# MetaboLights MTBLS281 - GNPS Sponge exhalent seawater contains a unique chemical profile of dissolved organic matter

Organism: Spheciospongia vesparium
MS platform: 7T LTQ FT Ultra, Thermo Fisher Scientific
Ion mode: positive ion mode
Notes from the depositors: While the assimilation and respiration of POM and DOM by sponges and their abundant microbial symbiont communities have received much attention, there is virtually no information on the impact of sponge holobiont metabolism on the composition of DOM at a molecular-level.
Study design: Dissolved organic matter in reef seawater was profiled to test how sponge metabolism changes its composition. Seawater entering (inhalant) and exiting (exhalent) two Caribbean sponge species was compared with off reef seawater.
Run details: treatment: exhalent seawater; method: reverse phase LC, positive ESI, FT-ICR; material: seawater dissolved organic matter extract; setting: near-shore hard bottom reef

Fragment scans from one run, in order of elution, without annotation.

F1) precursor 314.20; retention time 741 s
188.0499 42
251.1552 64
254.1662 54
256.0706 42
268.0766 93
268.9946 94
270.1833 91
278.0444 151
279.0481 83
282.1449 40
286.2248 112
287.1423 40
296.1236 999
297.0106 344

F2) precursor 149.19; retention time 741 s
80.9534 37
93.0189 94
103.0122 36
104.9277 63
106.9725 300
108.1131 30
121.0870 510
131.0142 999

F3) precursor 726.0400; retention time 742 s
403.1134 62
484.2225 58
555.2208 80
636.7861 56
664.1561 78
673.8055 62
680.3344 97
681.2709 222
682.2835 121
689.1802 112
689.9509 241
690.7375 162
707.2875 999
708.2328 601

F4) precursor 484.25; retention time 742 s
420.0636 45
421.1969 115
422.0966 66
438.1592 96
439.0528 139
440.1820 165
441.1365 58
448.1401 152
449.0043 269
452.2818 139
465.2249 64
466.1979 999
467.0681 406
474.8012 93

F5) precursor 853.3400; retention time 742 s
377.4195 70
441.3062 75
693.5096 79
715.9439 68
751.2255 61
791.2199 106
799.1951 86
809.2646 64
817.3154 122
821.5504 87
829.0652 85
834.4113 93
835.1383 999
836.3382 86

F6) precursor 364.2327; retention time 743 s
156.0695 183
218.1319 141
260.1017 999
322.1321 123
346.1511 187
347.0742 56

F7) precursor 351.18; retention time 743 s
277.2789 32
287.2101 31
291.1131 35
305.0498 108
306.1412 52
307.0750 32
315.0644 203
316.1174 34
332.1290 66
333.0883 999
334.0049 58

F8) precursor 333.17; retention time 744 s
255.1177 50
269.0830 59
271.0592 39
273.2197 47
287.0391 110
288.0824 43
289.0180 53
297.0673 135
305.0948 44
314.0514 40
315.0373 999
315.9252 77

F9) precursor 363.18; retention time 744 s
273.0913 36
299.2110 45
301.1466 32
303.0582 58
317.1876 140
318.2614 50
319.1698 51
327.0953 146
331.1863 37
335.2416 43
344.2003 131
345.1310 999
345.9915 62

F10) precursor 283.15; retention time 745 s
214.2606 55
219.1861 65
223.1066 87
237.0913 133
238.0198 31
239.2432 48
247.1733 109
255.2374 45
265.0548 999
265.9915 107

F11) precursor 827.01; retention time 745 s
290.2379 175
597.4026 110
680.6031 105
739.5922 103
744.1886 194
765.0955 112
766.4761 140
780.7849 101
782.2959 179
783.1865 175
791.2093 115
808.1177 761
808.6355 802
809.2126 999

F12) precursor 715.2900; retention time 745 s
587.1854 79
643.5684 66
653.3333 98
665.3798 68
667.2712 76
671.2501 98
679.0475 368
687.3677 74
688.2579 133
693.7759 61
697.2017 999
697.9122 120
700.2776 84
705.7731 85

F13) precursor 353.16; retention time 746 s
161.0945 35
289.2116 54
291.2435 39
293.1161 44
299.0577 46
307.0089 137
308.2315 58
309.1120 72
317.0622 240
334.1551 111
335.0207 999
335.9835 113

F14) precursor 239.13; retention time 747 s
179.1293 92
181.1821 68
193.0765 115
195.1069 36
196.9818 57
203.1519 61
211.0328 65
220.9353 999

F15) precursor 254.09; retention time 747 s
98.1340 62
114.9811 127
115.9714 110
161.9128 31
172.0012 48
180.0172 378
208.0524 31
235.1215 89
236.0938 999
236.9973 52

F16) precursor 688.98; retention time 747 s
518.6158 57
525.7493 63
585.4088 74
589.1330 57
626.9592 115
635.0936 126
644.2566 143
645.0371 244
651.4321 63
652.1247 212
653.1714 260
670.2284 999
671.0596 831
671.7230 80

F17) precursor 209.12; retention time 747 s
107.0903 35
121.0366 58
125.0573 33
135.1068 58
148.9664 94
150.8978 41
152.9925 69
163.0155 176
165.1783 33
167.0713 77
173.0719 59
176.8832 34
181.0211 124
191.0151 999

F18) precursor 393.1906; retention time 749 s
265.1579 37
311.1803 42
313.3009 38
315.0637 37
329.1293 60
333.1334 48
339.0699 58
347.0386 158
348.1531 92
357.0133 167
360.9408 31
365.1790 51
375.0432 999
376.1168 123

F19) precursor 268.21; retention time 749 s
180.1096 57
206.2038 40
208.1892 65
208.9654 33
210.1780 86
222.0573 142
223.8821 77
225.9639 102
232.2142 105
240.1179 64
250.0356 999
251.0823 681

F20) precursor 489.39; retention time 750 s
261.1296 51
348.3225 65
376.1853 122
394.2615 198
412.1174 119
425.1746 51
430.2745 73
443.1217 149
445.2823 100
453.1288 211
454.0524 54
471.0927 999
472.1708 337
480.3083 103

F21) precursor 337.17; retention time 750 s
259.1557 40
263.0769 48
273.1915 59
277.0793 64
283.0526 33
291.0948 148
292.0267 33
293.2949 46
301.1617 202
309.0452 37
319.1287 999
320.1483 64

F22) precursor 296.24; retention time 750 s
236.1027 44
238.0685 34
250.1440 54
251.0546 999
254.1085 31
260.0598 49
260.9638 35
264.0112 31
278.0130 500
278.9529 236

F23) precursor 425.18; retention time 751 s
361.1384 81
362.2522 36
363.2396 49
365.1736 50
379.1480 135
380.1671 87
381.1616 96
388.3983 45
389.1726 173
393.0977 35
397.2675 39
406.1152 41
407.0536 999
407.7811 117

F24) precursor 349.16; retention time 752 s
155.0110 87
173.0813 89
217.0960 104
261.1172 150
285.2413 47
287.0738 51
289.1614 53
303.1545 247
305.3128 47
313.0491 159
321.1094 65
330.2028 105
331.0680 999
332.0370 75

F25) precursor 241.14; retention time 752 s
155.1423 41
163.0069 31
177.1017 38
181.0265 120
182.9746 67
195.0645 140
199.1087 38
205.0722 146
213.1763 66
223.0468 999
223.7656 44

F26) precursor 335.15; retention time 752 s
242.9930 33
261.0857 50
271.1591 101
273.1594 50
275.1283 62
289.1904 170
290.1894 59
291.1707 58
299.1379 214
300.1582 36
303.1628 39
316.3510 66
317.0574 999
318.0965 78

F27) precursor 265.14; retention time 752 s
203.1433 66
205.0856 98
206.9804 50
219.1482 183
221.0669 85
222.9793 83
229.1877 109
237.0369 86
247.0027 999
247.9865 94

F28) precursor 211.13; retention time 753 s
94.9414 61
109.0396 58
148.9891 36
151.0017 173
153.0120 70
165.0256 128
166.9610 41
169.0952 124
175.0230 69
183.0628 67
193.0759 999

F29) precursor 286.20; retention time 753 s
224.1063 60
226.1013 100
230.0705 39
240.0343 136
240.9615 999
242.1494 91
251.0944 35
258.0898 107
258.8411 50
267.9828 783
269.0614 507
272.0562 36
277.0913 33

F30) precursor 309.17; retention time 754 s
181.1733 57
245.0954 63
247.0595 40
249.0334 68
261.9736 35
263.0802 123
264.0787 41
265.1385 61
267.0004 41
273.0377 173
280.9779 49
290.2470 93
291.0233 999
291.9246 97

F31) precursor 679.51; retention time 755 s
336.2859 32
435.2578 115
436.3090 34
617.2189 30
635.3600 67
643.3494 52
661.3990 999
662.3976 68
669.6370 33

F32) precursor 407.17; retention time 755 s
301.2354 50
305.1814 33
315.2162 35
343.0414 52
346.0933 33
347.1171 38
353.0735 47
361.2270 145
362.2240 74
363.2406 77
371.1092 176
388.2626 152
389.1006 999
390.0800 72

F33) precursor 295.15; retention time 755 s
231.1039 36
233.0614 55
235.1082 97
249.0813 169
250.1705 47
251.1237 38
259.0415 181
276.1605 61
277.0492 999
277.9933 96

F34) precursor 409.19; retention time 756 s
269.1481 44
345.0560 63
349.0497 44
355.2210 56
363.0743 140
364.0935 72
365.1140 51
373.1775 149
377.1961 33
381.1976 45
391.0078 999
392.1401 77

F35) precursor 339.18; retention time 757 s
275.0969 63
277.1071 32
279.0637 42
293.0660 101
294.1728 43
295.0194 60
303.1042 262
311.2491 46
320.3362 67
321.0941 999
321.9946 98

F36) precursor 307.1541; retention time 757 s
174.9971 40
220.2275 37
238.2404 50
243.1176 60
245.1585 31
247.1351 60
261.0963 110
263.1152 51
271.1390 129
275.0674 36
279.0663 69
288.2307 89
289.0466 999
290.0957 62

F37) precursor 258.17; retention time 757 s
172.9740 48
198.1360 209
200.2051 53
212.2182 163
213.1761 225
214.0798 96
216.0906 137
222.1326 40
227.1786 70
230.1596 226
231.1455 166
239.2884 58
240.0840 779
241.0085 999

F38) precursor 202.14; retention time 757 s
141.8708 59
156.0709 67
159.9825 76
169.9918 999
174.1160 47
184.0526 147
184.9998 94
186.9834 41

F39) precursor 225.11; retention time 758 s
119.0669 44
133.0623 34
149.1254 39
163.0603 58
164.9498 163
178.9285 128
183.1089 42
189.1503 60
197.1250 61
206.1071 34
207.0547 999

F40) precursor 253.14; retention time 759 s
175.1199 30
191.0181 37
193.0827 37
197.0705 33
207.0363 127
208.1858 31
211.1210 56
217.0743 115
225.1804 87
234.1409 68
235.1026 999
236.0175 51

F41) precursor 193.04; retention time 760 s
119.0586 52
121.0439 32
130.9708 36
133.0773 90
137.0537 77
147.1188 111
150.1666 46
151.0899 192
152.0567 183
164.0093 73
165.0392 151
174.0083 116
174.9789 999

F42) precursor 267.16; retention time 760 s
179.0844 34
193.1922 46
195.0148 63
205.1559 33
207.0961 109
209.0836 59
221.0393 97
223.1165 78
225.1171 44
231.0877 154
239.1480 99
249.0926 999
250.1321 55
252.1810 31

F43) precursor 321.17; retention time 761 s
180.0591 68
239.1582 32
247.1234 39
257.0827 50
259.1972 51
261.0883 101
267.1001 38
275.0077 210
277.1195 48
285.1456 150
288.9954 33
293.1000 88
303.0271 999
304.0490 88

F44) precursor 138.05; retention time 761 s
94.9442 30
95.9885 999
96.8630 247
107.9625 32
109.0515 33
110.0442 243
110.9911 75
116.9089 85
119.9656 416
120.9831 393
123.0799 77

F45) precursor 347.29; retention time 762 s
156.1508 82
174.0960 768
214.1845 861
273.1441 48
283.1064 53
285.1933 42
287.1841 103
301.2221 151
303.1532 93
311.0323 168
315.1324 70
319.0948 67
329.0253 999
330.0541 149

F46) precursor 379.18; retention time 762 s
269.1221 30
315.2377 62
317.0597 51
319.0028 74
333.0873 160
335.0378 43
342.9864 216
347.2062 40
360.1455 80
361.0671 999
362.1052 96

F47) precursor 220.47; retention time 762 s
160.0550 82
160.9311 118
163.0709 121
165.1166 55
174.0803 304
174.9792 236
176.0649 100
177.1020 108
178.1076 198
179.1695 275
192.0843 222
193.0877 245
201.9621 999
203.0594 688

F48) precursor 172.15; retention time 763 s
73.0101 64
88.9653 999
89.9311 573
130.0360 63
144.0503 66
153.9494 143
154.9516 53

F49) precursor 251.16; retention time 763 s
163.1160 39
177.2014 47
191.0820 73
205.0349 158
208.9336 47
215.2317 103
223.0442 54
232.9976 999
234.0615 50

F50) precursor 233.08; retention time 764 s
158.9982 68
160.9776 74
163.0198 66
172.9663 132
175.1161 102
177.0918 67
186.9882 282
188.9894 76
190.2090 44
190.9866 129
196.9869 50
205.1261 186
215.0300 999
216.0194 67

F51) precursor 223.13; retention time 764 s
149.0294 43
153.1662 69
158.9485 45
163.0813 148
165.1057 86
166.9781 67
177.0579 239
179.0954 64
181.0536 86
187.1528 39
192.9848 37
195.0102 172
204.9954 999
206.0963 54

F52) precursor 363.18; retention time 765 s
281.0932 41
299.2121 52
303.1777 61
309.1877 42
316.9855 130
318.1167 43
319.1409 57
327.0640 177
335.1746 65
344.1870 169
345.1337 999
346.1697 76

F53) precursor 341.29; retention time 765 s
171.1257 947
249.2364 40
277.0990 52
281.2910 56
294.9949 251
296.1483 92
296.9933 101
297.9959 41
299.0740 43
305.0575 103
305.9598 36
322.9796 999
324.1255 281

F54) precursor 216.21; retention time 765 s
96.8901 33
121.9034 75
130.8260 36
144.1246 46
170.1594 185
171.1431 287
172.2057 40
175.0296 72
182.9975 45
188.0512 178
198.1784 999
199.0575 495
201.0825 54

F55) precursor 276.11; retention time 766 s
135.9987 40
174.0805 36
201.9620 35
204.1210 63
216.2730 65
217.0273 63
230.0771 271
231.1146 71
234.0497 96
235.0770 39
240.1086 62
248.0254 146
258.0779 999
259.1565 121

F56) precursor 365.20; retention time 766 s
260.1320 74
283.2651 37
287.0237 39
301.2735 64
305.1416 37
311.1271 31
319.1611 121
320.1700 45
321.1894 65
329.0950 197
337.0979 51
346.1922 140
347.0519 999
348.0560 164

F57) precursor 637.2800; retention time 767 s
316.9479 41
400.0365 35
466.1551 69
484.1813 149
575.4355 46
583.1747 49
588.9939 40
593.2391 106
601.1946 230
605.1994 60
618.2023 55
619.0731 999
620.0973 238
628.1813 44

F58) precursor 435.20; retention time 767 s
307.1937 37
335.2309 47
353.1878 42
370.9824 74
373.1264 61
381.1318 41
389.1114 142
390.2357 49
391.0879 80
398.3661 34
399.1482 186
416.2653 121
417.1019 999
418.0879 129

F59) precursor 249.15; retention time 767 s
177.1383 39
179.0706 56
187.1407 36
189.1481 82
191.0297 36
193.0769 40
203.0754 246
204.0168 60
205.0695 57
207.1402 69
213.1380 52
221.1133 65
231.0262 999
232.0190 91

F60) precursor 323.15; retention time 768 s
235.1147 52
237.0719 34
241.2024 36
259.1686 40
261.1317 32
276.9863 117
278.0495 35
279.2277 40
281.1864 43
287.0685 151
291.1957 38
295.0866 93
305.1089 999
306.0783 69

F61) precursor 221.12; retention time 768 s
137.0703 90
158.8695 60
160.9265 134
163.0716 83
165.0220 79
175.0887 197
176.9923 60
179.0056 210
185.0906 67
189.0358 50
193.0808 167
203.0715 999
204.1743 60
221.1185 290

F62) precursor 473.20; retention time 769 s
327.1266 123
345.1131 854
345.9738 77
409.0035 79
410.2712 63
411.2666 57
427.1104 135
428.2318 89
429.0276 61
436.6611 88
437.2066 88
454.1596 337
455.2109 999
456.1962 156

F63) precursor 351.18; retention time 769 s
287.0543 72
289.2401 46
291.0485 44
305.0712 237
306.1084 44
307.2174 31
315.0627 193
323.3734 34
332.2401 48
333.0936 999
334.0978 100

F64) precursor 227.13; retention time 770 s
111.0408 52
138.8720 38
167.0198 85
167.9105 44
169.0053 118
171.1095 36
181.0337 506
182.0186 44
183.0672 67
185.0551 34
191.0272 69
199.1093 184
208.9845 999
210.0096 45

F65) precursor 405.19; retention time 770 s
313.2053 31
343.0161 68
345.0190 32
359.1299 160
361.1737 41
369.0524 158
386.2892 48
387.1227 999
388.1441 73

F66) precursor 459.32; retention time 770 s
377.1791 43
395.1594 41
398.2964 44
399.1612 67
405.1614 43
413.1185 120
414.2913 45
415.1042 87
416.2002 50
421.1544 30
423.1292 180
423.9719 43
441.1156 999
442.1221 302

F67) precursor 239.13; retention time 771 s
175.1302 46
176.9551 34
179.0655 61
181.0653 36
193.0577 119
197.0390 84
202.9936 94
211.1652 125
221.0452 999
222.0646 44

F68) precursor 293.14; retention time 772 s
205.1756 30
229.2730 33
233.0223 39
247.1096 157
249.2954 70
251.0338 50
257.1357 153
265.1168 51
274.0539 57
275.0499 999
276.2198 46

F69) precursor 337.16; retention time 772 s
259.1556 34
273.1544 89
275.0640 107
277.2863 60
291.1038 119
292.0303 47
293.0103 83
295.1528 43
301.0588 169
309.0539 55
319.0774 999
320.0271 117

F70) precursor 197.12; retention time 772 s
110.9032 67
122.9924 410
134.9603 36
137.0539 102
138.9313 229
141.0281 68
150.9968 309
154.9684 152
161.0495 67
164.9828 40
169.0032 94
178.9815 999
179.9895 41
181.9878 35

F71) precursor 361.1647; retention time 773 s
297.1222 39
299.1631 40
301.1182 87
315.1752 141
316.1296 63
317.2237 37
319.1221 51
324.2663 38
325.1016 155
329.1930 45
333.0843 33
342.2075 135
343.0510 999
344.0340 104

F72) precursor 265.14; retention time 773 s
138.9241 38
177.2103 32
187.1261 33
201.1972 34
205.0800 100
209.0825 53
219.0605 113
221.1511 48
223.2735 52
229.1220 144
237.0487 126
247.0807 999
248.0316 53
265.1423 62

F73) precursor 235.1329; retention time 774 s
106.9273 64
122.8999 415
124.9213 53
136.9826 54
146.9170 185
161.0450 187
174.9892 126
177.0386 86
179.0534 168
189.1114 199
193.1098 81
199.0747 78
207.0617 77
217.0969 999

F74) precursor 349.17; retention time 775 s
285.0976 93
287.1349 42
289.2341 55
303.0246 121
313.1871 186
317.1618 34
321.2403 58
330.2982 68
331.1236 999
332.1254 55
349.1708 34

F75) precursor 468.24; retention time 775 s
404.1542 31
405.0973 59
409.1094 31
422.1279 69
423.1300 82
424.2667 34
432.1394 66
433.0621 220
436.1643 50
449.2458 96
450.2078 446
451.0486 999

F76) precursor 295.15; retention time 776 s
231.1532 42
235.0070 65
249.0651 117
250.1212 36
251.1809 37
253.1688 31
259.1035 144
263.1294 65
267.2084 45
276.3304 88
277.0345 999
277.9752 74

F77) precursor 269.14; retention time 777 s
123.0219 64
141.1515 44
175.0831 32
209.0554 55
219.2379 31
221.2387 41
223.1941 161
227.0382 47
232.9957 149
241.0026 103
251.0443 999
252.0923 73

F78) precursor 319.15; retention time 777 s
143.0062 35
255.2562 33
257.0888 41
259.1270 53
272.9884 173
275.1534 61
277.1109 34
283.1562 151
291.1932 85
301.1328 999
301.8835 34

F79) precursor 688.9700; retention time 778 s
526.2047 68
607.6315 64
625.4337 87
627.2663 117
642.1910 82
644.1438 150
645.0453 107
652.0217 116
653.0731 237
667.5710 81
670.1744 999
671.2061 629
672.1119 85
679.3284 84

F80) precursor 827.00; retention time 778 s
464.4834 143
613.2393 330
691.7796 162
741.4276 139
747.1440 155
764.1935 154
780.2548 145
782.3120 380
783.2646 420
791.3190 266
794.3034 203
808.1403 891
808.6658 439
809.2667 999

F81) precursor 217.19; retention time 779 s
142.8722 34
144.9765 61
155.0595 171
157.0238 77
159.1217 65
161.0215 78
171.0572 180
172.0395 626
172.9680 202
175.1284 202
181.0503 36
189.0930 349
199.0696 999
200.1908 63

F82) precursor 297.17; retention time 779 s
219.0864 34
223.0615 50
233.1215 68
235.1844 38
237.1173 68
251.0239 153
253.2159 57
255.1318 65
261.0460 134
264.9282 36
268.8675 88
278.1206 44
279.0598 999
280.0604 76

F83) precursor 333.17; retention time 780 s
166.0863 87
259.3135 30
269.1972 71
271.1399 36
273.0821 82
287.0314 151
288.1079 88
289.0557 71
297.0612 147
301.1000 36
314.3048 43
315.0880 999
316.1270 40

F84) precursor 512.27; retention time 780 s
172.9848 231
349.2724 138
367.1313 196
458.6536 64
459.3104 65
466.2786 99
468.9977 107
476.1988 169
477.1130 999
480.1425 59
493.4116 82
494.2755 967
495.2474 487
502.7654 98

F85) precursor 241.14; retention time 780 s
94.9838 42
181.0995 132
183.1520 41
195.0228 110
197.0326 48
198.9942 76
205.0280 94
213.1116 67
222.9993 999

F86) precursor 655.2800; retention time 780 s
517.4993 63
534.2085 316
573.3475 57
578.5925 60
595.3349 76
601.2556 54
609.1191 106
611.2111 137
619.1624 147
619.9376 65
636.4578 156
637.1812 999
638.0102 101
646.0930 78

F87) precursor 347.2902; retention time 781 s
156.1034 121
174.0814 966
175.1187 213
214.1710 999
215.1130 322
330.2003 93

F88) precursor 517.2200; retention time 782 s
371.1191 238
372.2234 53
389.1443 940
390.0812 124
455.1065 56
456.9398 42
463.1058 52
471.1536 45
473.1567 129
481.1589 159
482.0269 67
498.4102 59
499.1351 999
500.1100 120

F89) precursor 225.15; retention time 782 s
137.1318 39
149.1156 45
161.0956 46
163.0820 48
165.0194 129
179.0558 302
183.0721 50
188.9779 108
197.1055 93
207.0300 999

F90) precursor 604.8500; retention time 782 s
413.4507 48
541.2590 64
542.0574 49
545.0713 59
546.2964 47
551.1428 59
559.2389 81
560.1417 176
561.1071 187
568.1450 156
569.0015 263
586.1412 999
587.1105 847
595.3279 112

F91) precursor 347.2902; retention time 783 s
156.0696 99
174.1385 874
214.1454 999
329.1012 122
